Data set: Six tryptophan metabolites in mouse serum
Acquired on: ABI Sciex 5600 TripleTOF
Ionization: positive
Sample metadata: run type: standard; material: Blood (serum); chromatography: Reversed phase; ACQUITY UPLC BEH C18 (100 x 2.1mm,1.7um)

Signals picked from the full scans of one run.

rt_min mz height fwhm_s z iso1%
2.76 235.1705 9.9e1 34 - -
2.76 313.9028 8.4e1 13 - -
2.76 132.9038 7.8e1 16 - -
2.76 56.1553 5.8e1 80 - -
2.76 87.9413 4.4e1 23 - -
2.76 237.9395 3.1e1 21 - -
2.81 185.9222 3.9e1 91 - -
2.85 208.1320 7.9e1 13 - -
2.85 178.1223 5.8e1 21 - -
2.85 136.0612 5.1e1 13 - -
2.85 89.5058 4.3e1 10 - -
2.89 292.1058 3.4e1 23 - -
2.94 301.1402 1.0e2 52 - -
2.94 126.9618 9.5e1 44 - -
2.94 74.0595 4.4e1 80 - -
2.94 144.0660 3.8e1 31 - -
2.98 182.9615 1.9e2 83 - -
2.98 218.9252 1.1e2 18 - -
2.98 386.1522 8.0e1 39 - -
2.98 437.3451 5.1e1 26 - -
3.02 161.0960 2.4e2 10 - -
3.02 445.1180 1.5e2 16 - -
3.02 123.0532 1.1e2 10 - -
3.02 253.1818 9.1e1 23 - -
3.02 332.0934 8.1e1 34 - -
3.02 83.9417 7.9e1 18 - -
3.02 519.1374 7.2e1 18 - -
3.02 151.1122 7.0e1 26 - -
3.02 139.9886 6.0e1 21 - -
3.02 228.0829 5.8e1 23 - -
3.02 301.0731 5.5e1 31 - -
3.02 333.8114 4.6e1 28 - -
3.02 164.9218 4.1e1 26 - -
3.07 113.9627 3.6e2 326 - -
3.07 233.0784 7.7e1 18 - -
3.11 187.0705 6.4e1 13 - -
3.11 90.5070 3.9e1 34 - -
3.11 177.0902 3.8e1 57 - -
3.11 356.2800 3.8e1 21 - -
3.11 257.2467 3.2e1 23 - -
